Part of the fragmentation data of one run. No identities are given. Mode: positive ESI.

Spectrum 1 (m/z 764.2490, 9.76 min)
81.0721[2.1]
121.1012[2.7]
135.1158[3.8]
184.0731[3.4]
211.2083[2.7]
263.2372[3.2]
265.2490[5.4]
465.3651[4.6]
465.3925[26.1]
465.9622[2.5]
467.4114[85.0]
489.8442[6.9]
491.4123[75.0]
493.4259[47.8]
495.4445[6.3]
517.7952[4.4]
519.4414[74.9]
519.7551[3.6]
521.4542[41.9]
523.4775[4.9]
547.4747[100.0]
549.4907[32.9]
551.4944[6.9]
563.5104[6.0]
570.1724[12.7]
575.5024[46.3]
577.5168[21.5]
579.5358[40.8]
603.5237[6.7]
623.4993[12.3]
747.6274[2.1]
747.6544[10.5]
764.2385[2.2]

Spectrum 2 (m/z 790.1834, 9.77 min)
95.0906[2.7]
121.0995[3.6]
184.0754[2.6]
205.1584[3.2]
233.1931[5.0]
239.2357[2.9]
257.2110[3.0]
263.2372[5.8]
313.2790[6.9]
339.2999[3.5]
489.3865[5.0]
491.4099[41.7]
493.4240[100.0]
495.4409[44.9]
517.4253[71.3]
519.4406[77.0]
520.5092[9.7]
521.4592[17.9]
521.4808[3.2]
523.4728[68.9]
534.5329[7.5]
545.4579[75.1]
547.4747[49.6]
549.4911[21.3]
551.5012[24.0]
573.4869[68.5]
575.5096[44.0]
577.5181[17.3]
601.5208[23.0]
603.5332[3.7]
605.5521[25.8]
755.6527[7.6]
755.6823[2.8]
771.6474[29.5]
773.6637[20.9]
788.2711[2.8]

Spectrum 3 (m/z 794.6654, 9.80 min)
183.1741[2.1]
211.2052[2.2]
263.2360[4.4]
264.2399[4.5]
265.2463[2.5]
492.4115[3.6]
493.4226[17.7]
494.4277[40.6]
495.4351[64.7]
496.4435[84.1]
497.4464[77.1]
519.4406[29.0]
520.4433[85.8]
521.4473[100.0]
522.4585[41.8]
523.4623[47.9]
524.4743[6.7]
525.4778[7.2]
547.4716[21.1]
548.4747[71.3]
549.4782[91.8]
550.4904[21.7]
551.4930[27.9]
575.5019[15.3]
576.5055[59.5]
577.5087[91.2]
578.5211[15.3]
579.5236[24.4]
604.5358[5.0]
605.5402[9.3]
759.6777[2.4]
777.6848[11.0]
792.1924[6.3]

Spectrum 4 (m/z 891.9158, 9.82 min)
279.2303[5.5]
429.3724[4.5]
463.3793[5.6]
547.4656[6.1]
550.4803[6.2]
571.4604[6.1]
573.4799[7.8]
574.4896[5.6]
575.5057[15.9]
576.5087[24.9]
577.5156[52.2]
578.5200[86.8]
579.5231[12.9]
580.5272[11.1]
589.4863[8.1]
590.4828[7.1]
591.4984[35.5]
592.5007[61.3]
593.5031[6.9]
597.4922[6.0]
599.5012[6.0]
602.5186[5.7]
603.5332[14.1]
604.5342[28.8]
617.5128[43.6]
618.5164[100.0]
619.5320[8.6]
620.5319[8.2]
646.4562[4.9]
823.6617[5.8]
832.1763[6.2]
856.7467[17.2]
873.7409[9.2]
874.7551[96.2]
875.7009[6.6]
877.7219[16.4]

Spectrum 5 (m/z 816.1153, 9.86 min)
184.0738[16.6]
203.1833[3.9]
262.2534[9.0]
263.2369[5.3]
313.2720[7.8]
337.2742[4.1]
495.4374[39.6]
517.4238[30.8]
519.4387[100.0]
521.4584[55.4]
523.4711[7.6]
530.5250[6.4]
535.4596[5.1]
543.4379[39.1]
545.4556[53.1]
547.4562[4.5]
548.4952[3.9]
549.4850[27.9]
549.5045[5.8]
550.3948[6.5]
551.5085[13.6]
560.4346[11.8]
571.4691[40.2]
573.4919[45.6]
575.4997[6.0]
577.5247[19.7]
599.5031[61.4]
601.5209[13.6]
604.0357[5.4]
616.1580[5.5]
622.1915[11.7]
781.6796[8.5]
798.0593[6.3]
799.6812[36.1]
812.6721[28.2]
812.7111[9.5]

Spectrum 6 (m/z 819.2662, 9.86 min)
121.1027[2.3]
135.1182[2.5]
211.2063[2.7]
239.2376[2.3]
261.2220[7.0]
262.2258[3.1]
263.2381[5.3]
264.2415[2.4]
285.2437[3.4]
313.2747[3.4]
517.4262[2.3]
518.4285[3.1]
519.4412[43.3]
520.4447[55.8]
521.4564[85.5]
522.4593[100.0]
523.4718[45.0]
524.4756[56.3]
545.4566[68.8]
546.4601[95.5]
547.4716[43.8]
548.4752[64.4]
549.4869[8.7]
550.4916[14.0]
573.4879[50.7]
574.4913[82.9]
575.5030[30.6]
576.5066[51.6]
601.5187[27.3]
602.5226[54.9]
603.5339[3.5]
604.5381[7.9]
784.6898[13.0]
801.6967[4.1]
802.7007[39.8]
817.1196[5.9]

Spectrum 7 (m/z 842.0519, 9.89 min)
211.2029[8.7]
261.2193[21.1]
283.2233[8.3]
285.2428[13.3]
313.2723[14.7]
317.2507[11.6]
339.2935[16.7]
495.4372[23.2]
495.4504[18.3]
497.4356[12.2]
499.4480[8.6]
521.4568[80.8]
523.4694[74.6]
543.4366[22.9]
543.4768[16.0]
545.4559[70.4]
547.4701[59.9]
549.4918[45.1]
569.4529[53.3]
571.4764[64.5]
573.4833[24.3]
575.5042[35.7]
577.5236[15.2]
597.4896[37.3]
599.5031[73.2]
601.5170[20.9]
603.5356[12.1]
617.5181[9.6]
625.5164[19.2]
648.1493[13.5]
807.6769[9.4]
809.6996[20.2]
825.6926[45.8]
825.7159[24.6]
827.7120[100.0]
827.7556[13.4]

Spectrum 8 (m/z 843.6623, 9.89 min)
261.2213[9.1]
313.2726[8.9]
495.4391[13.2]
496.4452[18.4]
521.4557[36.1]
522.4564[48.2]
523.4714[26.9]
524.4728[44.7]
543.4388[7.9]
544.4401[13.2]
545.4550[47.2]
546.4578[34.9]
547.4706[100.0]
548.4716[37.3]
549.4860[58.8]
550.4919[9.4]
569.4551[14.7]
570.4597[39.4]
571.4714[42.2]
572.4752[21.7]
573.4857[54.6]
574.4926[7.5]
575.5002[25.2]
576.5064[33.6]
578.5184[8.2]
587.4657[10.9]
597.4821[17.2]
598.4903[37.6]
599.5034[56.5]
600.5045[18.2]
601.5192[16.8]
626.5180[9.7]
808.6884[13.9]
809.6938[9.4]
826.6970[78.0]
827.7089[42.3]

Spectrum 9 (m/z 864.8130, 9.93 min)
88.0779[2.0]
197.0812[4.0]
262.2527[20.8]
549.4874[7.4]
565.4804[2.4]
575.4984[2.1]
577.5176[92.5]
584.5755[17.6]
591.4996[6.7]
605.5491[10.5]
608.5957[3.0]
846.8168[2.5]
847.7360[6.2]
861.9593[2.1]
864.8093[100.0]

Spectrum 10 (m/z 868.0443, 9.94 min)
262.2538[9.0]
263.2568[4.3]
269.2303[3.2]
285.2442[6.3]
311.2375[10.2]
313.2701[4.3]
521.4545[5.4]
523.4722[100.0]
547.4731[16.1]
549.4872[11.7]
551.5085[3.6]
552.5060[8.2]
567.4899[3.1]
569.4482[3.1]
573.4871[7.6]
575.5005[10.3]
577.5137[12.3]
578.5267[4.4]
585.5734[5.0]
586.5833[4.3]
587.5964[3.2]
593.5036[3.4]
594.5181[16.5]
595.4711[31.2]
597.4839[8.5]
601.5137[3.2]
613.5010[4.3]
614.1625[6.7]
623.4982[35.4]
674.1960[5.1]
674.2250[3.4]
808.1965[3.7]
850.7424[4.0]
850.7667[8.5]
851.7114[29.3]
864.7116[7.0]

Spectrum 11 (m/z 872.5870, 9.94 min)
135.1178[2.5]
243.2114[2.6]
261.2220[9.8]
262.2254[8.7]
263.2354[7.0]
264.2411[4.0]
313.2736[3.5]
314.2779[2.9]
317.2475[2.9]
318.2520[3.4]
337.2735[3.8]
338.2775[3.5]
339.2855[3.0]
547.4702[2.7]
548.4747[4.6]
549.4800[5.1]
571.4714[8.8]
572.4750[27.3]
573.4830[58.9]
574.4890[88.1]
575.4940[100.0]
576.5048[74.2]
577.5082[74.2]
597.4864[22.2]
598.4899[64.6]
599.4938[79.7]
600.5051[50.7]
601.5087[59.0]
602.5220[7.4]
603.5245[9.4]
626.5201[3.2]
627.5252[5.2]
837.7222[19.9]
854.7294[5.4]
855.7318[91.4]
869.9937[7.1]

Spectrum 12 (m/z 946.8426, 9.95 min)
195.0366[17.7]
201.1643[3.0]
203.1801[4.2]
261.2224[3.6]
263.2379[4.9]
269.2274[4.1]
287.2372[5.0]
295.2431[3.7]
313.2524[10.6]
337.2748[12.1]
339.2894[3.8]
573.4872[5.9]
597.4857[24.4]
599.5021[91.7]
600.5070[7.2]
601.5140[21.0]
603.5335[8.2]
605.5502[8.1]
617.5107[4.2]
619.5281[20.6]
623.5021[27.6]
624.5067[7.3]
625.5179[82.9]
627.5326[10.8]
631.5657[10.9]
645.5453[11.2]
647.5041[29.4]
647.5590[21.8]
649.5184[97.6]
651.5337[41.2]
673.5131[4.6]
675.5324[4.1]
879.7401[4.0]
911.7452[8.5]
929.7579[100.0]
943.7779[5.7]

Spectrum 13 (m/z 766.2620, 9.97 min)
71.0891[2.7]
184.0726[9.9]
211.2085[2.6]
239.2431[2.8]
465.4074[5.4]
467.4086[69.6]
493.3902[3.9]
493.4227[73.8]
495.4386[50.3]
521.4555[100.0]
523.4707[15.2]
523.4931[4.8]
549.4872[96.1]
551.5015[7.6]
577.5087[18.4]
577.5331[4.7]
579.5287[3.4]
625.5183[12.7]
764.2178[4.0]

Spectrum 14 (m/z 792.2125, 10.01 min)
71.0913[3.8]
95.0868[3.3]
121.1006[2.9]
183.1723[2.0]
184.0753[2.7]
211.2067[2.9]
263.2375[3.3]
285.2405[4.5]
313.2710[4.1]
493.4259[59.2]
495.4407[73.9]
510.4509[3.0]
519.4045[3.4]
519.4413[85.3]
519.7914[2.3]
521.4567[63.6]
523.4773[9.1]
547.4726[100.0]
549.4840[40.5]
551.4954[2.4]
575.5016[71.1]
577.5164[10.7]
603.5355[8.1]
651.5302[3.4]
757.6560[7.4]
775.6738[2.3]
775.7072[2.8]

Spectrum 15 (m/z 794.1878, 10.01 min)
211.2061[2.1]
493.4251[4.1]
495.4412[64.1]
521.4563[100.0]
523.4724[51.0]
549.4877[85.7]
551.5029[12.2]
577.5192[44.2]
777.6953[3.1]

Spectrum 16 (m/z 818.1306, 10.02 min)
135.1181[3.3]
183.1725[2.0]
209.1915[2.5]
237.2246[2.9]
243.2140[3.0]
261.2182[5.5]
263.2418[3.8]
285.2419[2.8]
311.2606[3.9]
313.2767[2.7]
317.2474[2.2]
517.4231[2.1]
519.4410[48.0]
521.4569[100.0]
523.4695[31.2]
545.4557[70.1]
547.4703[49.7]
549.4883[10.1]
551.5012[8.4]
573.4868[54.1]
575.5015[34.0]
577.5126[15.2]
599.5823[3.4]
601.5161[29.2]
603.5349[5.0]
736.1308[2.1]
783.6945[4.6]
800.6714[2.2]
801.6996[22.8]

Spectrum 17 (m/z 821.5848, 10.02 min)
95.0872[2.1]
123.1176[2.4]
135.1172[2.0]
211.2054[4.8]
237.2213[2.1]
239.2365[4.5]
240.2399[2.1]
245.2262[2.3]
263.2369[8.4]
264.2400[4.2]
265.2523[3.4]
285.2425[3.6]
313.2736[3.8]
314.2776[2.3]
519.4398[3.0]
520.4430[5.6]
521.4539[71.9]
522.4572[84.3]
523.4688[78.5]
524.4724[91.7]
547.4690[89.6]
548.4730[100.0]
549.4840[57.9]
550.4876[75.1]
575.5002[74.0]
576.5038[93.6]
577.5168[29.8]
578.5187[46.5]
603.5332[15.8]
604.5363[40.8]
786.7036[4.3]
804.7146[18.3]
819.1387[7.0]

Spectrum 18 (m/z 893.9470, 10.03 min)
311.2528[7.9]
313.2719[7.9]
337.2762[7.4]
339.2878[13.7]
547.4686[17.7]
548.4667[6.4]
549.4847[17.7]
573.4760[21.4]
574.4970[8.2]
575.5027[35.3]
576.5034[19.8]
577.5047[6.4]
578.5211[38.1]
579.5320[13.2]
592.4990[11.7]
593.5312[30.9]
594.5155[12.6]
597.4833[28.3]
604.5537[6.8]
605.5416[8.5]
606.5527[10.2]
611.3943[8.5]
619.5278[21.1]
619.6256[6.8]
620.5332[29.5]
623.4987[6.9]
825.6912[13.8]
834.1710[12.9]
834.1976[8.9]
858.7512[8.1]
875.7040[10.2]
875.8452[9.1]
876.7495[9.2]
876.7847[36.0]
877.7444[12.2]
879.7451[100.0]

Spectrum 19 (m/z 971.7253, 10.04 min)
116.9684[5.5]
133.1016[2.2]
195.0361[100.0]
311.2383[3.5]
313.2687[2.2]
601.5113[2.5]
623.5038[12.5]
624.5102[20.1]
625.5216[19.1]
626.5255[26.7]
649.5157[10.6]
650.5245[15.8]
672.4517[8.0]
672.5108[4.9]
698.5192[13.1]
846.5497[6.4]
851.7137[7.4]
911.7204[5.1]
954.7206[3.5]
954.7582[4.1]
954.7861[2.3]
971.7284[82.1]

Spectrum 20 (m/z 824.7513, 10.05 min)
264.2407[0.7]
265.2477[0.5]
521.4520[1.2]
522.4597[3.2]
523.4634[9.7]
524.4691[13.3]
525.4763[15.2]
526.4818[13.8]
527.4854[7.0]
547.4751[1.2]
548.4757[5.5]
549.4772[14.8]
550.4810[20.9]
551.4877[17.0]
552.4965[6.0]
553.5025[3.5]
575.5032[0.9]
576.5049[3.1]
577.5104[9.2]
578.5138[13.7]
579.5155[12.7]
580.5317[2.7]
581.5342[2.1]
605.5390[1.4]
606.5461[1.7]
607.5477[1.7]
807.7250[1.4]
824.7517[100.0]

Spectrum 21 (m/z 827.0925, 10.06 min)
521.4608[21.3]
523.4732[50.9]
524.4816[49.8]
543.4407[30.1]
544.4419[19.6]
545.4553[69.9]
546.5465[30.2]
547.4733[70.8]
548.4783[45.4]
550.4812[33.7]
569.4510[92.2]
570.4615[93.1]
571.4675[39.4]
575.4975[27.5]
597.4783[100.0]
598.4838[20.3]
633.1710[41.5]
825.0612[24.7]
827.1033[24.8]

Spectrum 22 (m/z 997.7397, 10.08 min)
116.9687[6.4]
195.0360[100.0]
650.5278[2.4]
927.7382[21.8]
997.7397[59.8]

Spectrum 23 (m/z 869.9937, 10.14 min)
262.2500[23.7]
263.2576[18.3]
269.2230[9.3]
275.1983[9.4]
295.2500[12.9]
317.2466[13.4]
523.4741[19.4]
524.4786[23.7]
548.4661[16.5]
548.4873[11.0]
549.4780[37.7]
549.4991[27.3]
551.4889[11.1]
564.5059[21.3]
565.5211[9.0]
571.4705[34.4]
572.4654[10.1]
573.4907[79.5]
574.4858[15.8]
575.5089[72.7]
576.5031[9.0]
577.5145[22.6]
596.4790[19.5]
597.4938[44.9]
598.4891[41.0]
599.5059[40.8]
601.5036[9.2]
612.4893[11.7]
613.4847[12.8]
625.5261[18.8]
852.7109[43.4]
853.7178[24.8]
853.7493[12.2]
866.7264[100.0]
866.7708[11.1]
867.0003[11.1]

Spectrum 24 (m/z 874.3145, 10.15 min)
261.2210[2.9]
263.2360[4.3]
264.2399[2.8]
313.2730[2.2]
573.4860[15.6]
574.4897[40.6]
575.4980[66.3]
576.5049[100.0]
577.5087[75.8]
578.5207[24.6]
579.5243[18.0]
599.5020[25.3]
600.5057[75.6]
601.5099[65.8]
602.5209[22.4]
603.5241[18.5]
838.7352[2.2]
839.7374[6.3]
856.7458[13.8]
857.7488[47.8]
872.0015[3.2]

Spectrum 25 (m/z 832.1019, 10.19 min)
109.1030[2.0]
121.1028[2.7]
123.1181[3.6]
135.1178[3.6]
137.1333[3.2]
151.1484[2.9]
211.2066[14.2]
221.2271[3.3]
237.2204[2.7]
239.2369[14.5]
247.2406[4.8]
265.2519[13.4]
285.2415[4.1]
313.2728[6.8]
339.2906[6.1]
475.4523[3.0]
521.4541[6.7]
521.8137[2.4]
523.4688[83.6]
524.4725[2.5]
535.4707[6.5]
547.4762[2.8]
547.7473[4.5]
549.4846[100.0]
551.5008[50.9]
561.4840[2.4]
563.5018[7.4]
575.5018[3.7]
575.6968[2.0]
577.5153[89.6]
587.5007[3.0]
594.1616[3.5]
605.5501[7.0]
638.1541[9.9]
656.1849[2.2]
822.7388[3.3]

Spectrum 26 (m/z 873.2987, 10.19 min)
239.2362[2.2]
245.2263[2.2]
261.2213[5.7]
262.2249[2.5]
263.2373[5.8]
264.2403[2.4]
313.2741[4.8]
314.2769[2.4]
337.2735[2.5]
339.2892[3.2]
524.4739[2.2]
549.4857[3.6]
550.4903[4.3]
551.5010[3.6]
552.5054[4.6]
573.4868[41.7]
574.4905[54.4]
575.5016[91.6]
576.5049[100.0]
577.5178[29.4]
578.5213[41.4]
599.5022[68.3]
600.5058[89.9]
601.5181[20.3]
602.5208[33.0]
603.5323[2.4]
604.5366[4.5]
628.5365[3.0]
838.7359[9.6]
855.7447[7.3]
856.7458[59.7]
870.9958[4.5]

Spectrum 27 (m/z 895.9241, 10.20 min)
261.2235[10.0]
262.2513[7.3]
287.2412[6.6]
311.2410[5.0]
313.2678[6.4]
339.2865[6.7]
525.4641[5.5]
543.4776[6.6]
549.4832[10.4]
550.4857[12.8]
551.5023[28.6]
573.4861[5.9]
574.5040[5.2]
575.4996[27.8]
576.5030[12.1]
577.5170[14.6]
580.5382[4.9]
597.4866[21.4]
597.6115[5.3]
598.4944[14.6]
599.5052[53.5]
600.5044[7.8]
601.5184[14.3]
602.5148[5.3]
603.5254[7.0]
613.4698[18.4]
622.4651[5.1]
623.5033[19.5]
624.5139[6.9]
625.5200[10.7]
827.6964[5.0]
863.7248[6.0]
878.7287[27.2]
879.7426[11.4]
879.7726[6.4]
881.7560[100.0]

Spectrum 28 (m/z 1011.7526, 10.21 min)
116.9688[7.4]
130.1579[2.7]
195.0358[100.0]
577.5017[5.8]
578.5308[7.7]
715.5875[6.4]
853.7239[29.3]
994.7997[5.1]

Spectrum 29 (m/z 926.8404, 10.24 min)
313.2588[6.0]
314.2593[5.0]
315.2675[4.6]
316.2720[3.5]
339.2888[4.4]
340.2924[4.4]
575.5016[10.3]
576.5062[29.2]
577.5115[32.9]
578.5217[21.2]
579.5245[20.9]
599.4969[2.4]
600.5057[3.2]
601.5161[11.9]
602.5220[21.0]
603.5272[28.6]
604.5372[22.2]
605.5408[22.4]
625.5176[14.0]
626.5222[48.0]
627.5266[65.1]
628.5378[30.5]
629.5416[37.6]
630.5544[2.5]
631.5568[3.2]
651.5344[8.1]
652.5378[33.5]
653.5413[45.1]
654.5534[3.6]
655.5555[5.0]
891.7729[9.9]
909.7820[100.0]
923.8672[5.6]

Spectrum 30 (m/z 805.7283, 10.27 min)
211.2061[3.1]
239.2393[2.3]
521.4579[4.1]
522.4678[3.0]
523.4720[73.6]
547.4680[2.3]
548.4741[7.5]
549.4856[90.8]
551.5003[14.2]
577.5171[53.1]
605.5542[2.4]
805.7253[100.0]

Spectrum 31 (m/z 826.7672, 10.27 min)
267.2545[0.5]
497.4427[0.5]
523.4689[2.4]
524.4740[5.6]
525.4802[11.8]
526.4810[13.3]
527.4838[7.7]
549.4834[1.8]
549.5101[0.8]
550.4920[6.2]
551.4942[16.5]
552.4996[22.9]
553.4998[15.9]
554.5107[4.7]
555.5188[3.3]
577.5085[0.8]
578.5205[2.8]
579.5229[8.2]
579.5592[0.6]
580.5287[12.1]
580.5756[0.6]
581.5282[7.7]
583.5520[0.7]
808.6944[1.2]
809.7469[0.8]
824.1418[1.8]
826.7666[100.0]

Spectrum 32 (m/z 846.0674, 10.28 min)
211.2068[3.5]
237.2145[2.3]
263.2366[3.8]
265.2601[3.9]
313.2729[2.0]
317.2614[2.1]
545.4526[11.8]
546.4761[2.1]
547.4688[85.8]
548.4701[8.3]
549.4866[100.0]
550.4791[2.1]
551.5110[15.1]
563.5024[4.2]
571.4692[5.7]
573.4869[67.7]
574.4866[9.3]
575.5043[64.3]
576.5082[2.1]
577.4952[2.1]
577.5181[6.3]
591.5048[2.2]
599.4971[2.2]
599.5074[2.2]
600.5249[2.9]
601.5174[49.2]
602.5153[3.6]
603.5248[2.2]
603.5406[5.1]
661.6047[4.6]
827.7081[25.9]
828.7184[6.8]
829.7252[17.7]

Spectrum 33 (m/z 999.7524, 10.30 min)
116.9692[6.1]
195.0361[100.0]
929.7443[21.8]
929.7717[7.1]
929.8177[2.1]
982.7017[2.2]
999.7561[77.9]

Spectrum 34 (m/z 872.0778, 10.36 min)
121.1015[2.5]
135.1185[2.9]
225.2206[2.2]
239.2380[3.4]
263.2370[2.6]
265.2531[8.4]
313.2777[3.5]
339.2893[5.8]
527.4734[2.2]
549.4851[7.1]
550.4910[3.2]
551.5010[5.2]
561.4880[3.6]
563.5004[66.9]
565.5175[22.4]
572.4761[2.4]
573.4845[31.9]
574.4871[7.3]
575.5014[100.0]
576.5091[6.4]
577.5162[51.5]
589.5165[54.5]
591.5302[19.8]
598.4899[6.6]
599.5024[51.2]
600.5026[6.2]
601.5172[28.2]
603.5312[52.1]
617.5416[3.4]
617.5597[2.3]
854.7214[8.2]
855.7411[21.7]
869.9710[2.4]

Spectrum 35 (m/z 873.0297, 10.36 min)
261.2212[2.1]
263.2361[3.0]
313.2743[2.4]
551.5015[7.3]
573.4864[37.4]
575.5024[100.0]
577.5175[17.8]
599.5018[66.5]
601.5172[28.3]
837.7288[3.3]
855.7410[29.2]
869.9968[2.1]

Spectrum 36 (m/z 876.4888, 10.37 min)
263.2369[5.0]
264.2402[4.2]
265.2507[4.0]
266.2559[2.8]
314.2773[2.5]
339.2888[2.4]
340.2925[2.5]
574.4895[3.9]
575.5013[45.0]
576.5049[96.5]
577.5089[100.0]
578.5195[84.8]
579.5233[78.5]
601.5176[34.8]
602.5205[96.2]
603.5235[97.4]
604.5366[18.0]
605.5389[20.0]
841.7528[6.1]
858.7635[2.1]
859.7649[33.6]
874.0084[5.7]

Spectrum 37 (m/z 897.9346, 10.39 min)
121.1014[4.7]
135.1188[4.4]
245.2262[4.2]
247.2416[5.4]
251.2375[4.8]
263.2399[9.3]
265.2527[13.4]
287.2368[5.7]
339.2887[10.6]
550.4955[4.7]
561.4908[4.4]
563.5091[5.1]
575.5015[47.3]
576.5047[30.7]
577.5143[13.6]
578.5245[6.1]
587.5011[7.0]
589.5164[100.0]
591.5302[76.5]
597.4872[10.6]
598.4917[19.1]
599.5036[34.5]
600.5051[46.0]
601.5167[97.3]
602.5247[19.2]
603.5312[76.0]
606.6140[7.7]
615.5330[22.7]
617.5493[17.4]
624.5071[13.2]
626.5232[5.1]
629.5485[9.0]
871.7565[6.0]
879.7692[4.2]
880.7469[42.2]
881.7568[5.3]

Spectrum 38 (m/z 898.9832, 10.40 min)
203.1805[3.4]
263.2376[2.8]
265.2534[2.1]
269.2270[3.5]
287.2368[6.7]
313.2738[5.6]
339.2894[6.3]
551.5037[12.2]
575.5012[6.9]
577.5183[68.5]
597.4859[3.7]
599.5027[86.7]
601.5181[100.0]
603.5338[17.5]
625.5172[29.1]
627.5335[3.1]
863.7464[5.2]
881.7567[47.1]
895.9329[2.9]

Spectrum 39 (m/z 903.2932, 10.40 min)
265.2513[2.4]
577.5150[3.9]
578.5219[4.4]
579.5245[4.0]
599.5036[2.8]
600.5052[6.0]
601.5151[25.8]
602.5212[67.6]
603.5262[100.0]
604.5325[76.6]
605.5404[54.4]
606.5440[26.6]
607.5558[3.3]
628.5353[3.7]
629.5424[6.1]
630.5461[3.6]
868.7701[2.5]
885.7806[11.1]
886.7838[19.9]

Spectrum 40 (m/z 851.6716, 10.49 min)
239.2377[3.1]
265.2528[2.6]
549.4873[13.3]
550.4906[22.8]
551.5021[51.4]
552.5048[66.4]
576.6904[2.4]
577.5172[69.0]
578.5209[100.0]
579.5334[3.7]
580.5361[6.0]
605.5492[6.5]
606.5532[15.6]
834.7620[4.1]
849.0862[3.3]

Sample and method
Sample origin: Homo sapiens
Sample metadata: method: QTOF positive mode; material: white subcutaneous adipose tissue
Data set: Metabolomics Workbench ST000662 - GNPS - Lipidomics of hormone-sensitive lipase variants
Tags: Metabolomics Workbench, ST000662, MS analysis
Repository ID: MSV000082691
